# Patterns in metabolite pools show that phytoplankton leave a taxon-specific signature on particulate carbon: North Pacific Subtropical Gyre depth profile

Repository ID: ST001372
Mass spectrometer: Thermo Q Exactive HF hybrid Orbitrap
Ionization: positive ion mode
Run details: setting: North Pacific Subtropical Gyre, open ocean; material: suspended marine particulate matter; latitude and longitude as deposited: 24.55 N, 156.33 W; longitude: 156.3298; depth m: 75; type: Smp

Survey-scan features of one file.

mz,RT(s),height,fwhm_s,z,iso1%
199.988,277,2.0e6,4,-,-
171.993,280,9.7e5,241,1,4
127.039,282,2.2e6,1,-,-
199.988,287,2.2e6,19,-,-
169.977,287,1.1e6,369,-,-
181.102,297,3.1e6,4,1,10
127.039,297,2.3e6,1,-,-
135.097,297,2.1e6,4,1,16
171.149,297,1.4e6,15,1,9
136.062,297,1.3e6,3,-,-
151.092,297,7.9e5,3,1,9
199.988,298,1.9e6,2,-,-
95.050,300,1.3e6,21,-,-
127.039,300,1.1e6,1,-,-
532.297,301,1.1e6,2,1,21
127.039,304,1.1e6,1,-,-
127.039,306,2.8e6,1,-,-
181.102,306,8.4e5,1,-,-
95.050,308,7.9e5,1,-,-
95.050,310,8.0e5,2,-,-
94.046,321,1.5e6,35,-,-
95.050,325,8.7e5,5,-,-
164.067,326,1.0e6,35,1,5
127.039,333,1.2e6,2,-,-
95.050,337,1.0e6,10,-,-
95.050,339,8.0e5,6,-,-
127.039,345,2.1e6,1,-,-
136.062,345,1.4e6,2,-,-
95.050,345,8.4e5,5,-,-
127.039,347,2.2e6,1,-,-
127.039,351,1.0e6,1,-,-
95.050,351,8.0e5,36,-,-
191.070,358,1.5e6,3,1,12
514.287,359,2.0e6,3,1,24
519.242,359,8.1e5,3,1,25
127.039,360,2.3e6,1,-,-
199.988,373,2.1e6,265,-,-
136.062,375,1.7e6,2,1,5
127.039,375,9.1e5,1,-,-
200.147,375,9.1e5,53,1,10
184.170,389,7.9e5,3,1,9
591.263,392,8.5e5,2,1,28
586.308,392,1.7e6,3,1,28
136.062,395,9.2e5,5,-,-
340.260,401,1.3e6,2,2,38
127.039,432,8.3e5,1,-,-
127.039,440,1.7e6,1,-,-
139.018,443,4.5e6,435,-,-
196.170,450,8.7e5,3,1,11
136.062,452,8.0e5,2,1,6
568.297,456,1.8e6,2,1,26
573.252,456,9.8e5,2,1,27
198.185,460,1.0e6,3,1,12
111.021,461,1.0e6,131,-,-
208.575,464,7.9e5,5,2,19
188.062,465,2.0e6,9,2,16
196.048,465,1.2e6,6,2,14
244.191,476,2.6e6,3,1,13
226.180,476,1.8e6,3,1,13
149.023,481,2.5e6,3,1,8
177.055,481,1.6e6,3,1,9
223.097,481,1.3e6,3,1,12
102.034,485,8.1e6,492,-,-
136.062,494,8.1e5,7,-,-
182.136,494,8.7e5,16,1,8
228.196,507,8.2e5,7,1,12
172.170,512,7.5e6,2,1,10
127.039,512,1.0e6,1,-,-
136.062,512,7.7e5,2,1,4
208.040,515,1.2e6,382,1,7
118.065,528,3.0e6,956,1,8
110.020,534,1.1e7,582,1,0
196.017,534,1.9e6,449,-,-
180.045,537,1.3e6,375,-,-
314.185,537,8.6e5,3,1,22
110.522,540,9.7e5,538,-,-
274.274,542,9.8e5,4,1,15
295.191,553,8.4e5,2,1,17
122.547,561,8.3e6,437,-,-
123.049,561,9.4e5,417,-,-
419.243,572,9.9e5,3,1,24
109.522,586,9.4e5,491,-,-
433.259,603,1.0e6,3,1,27
199.988,626,8.6e5,4,-,-
242.284,628,1.9e6,21,1,16
199.988,630,8.1e5,2,-,-
199.988,634,8.1e5,3,-,-
199.988,638,8.1e5,5,-,-
279.159,641,8.5e5,5,1,15
131.534,646,1.0e6,570,-,-
199.988,648,8.1e5,3,-,-
313.144,657,1.4e6,3,1,20
199.988,662,7.7e5,9,-,-
242.284,668,1.2e7,4,1,17
270.279,702,4.3e6,3,1,18
130.534,749,1.2e6,421,-,-
213.983,768,1.1e6,426,-,-
338.342,787,1.0e6,3,1,22
144.982,1077,8.9e5,42,-,-
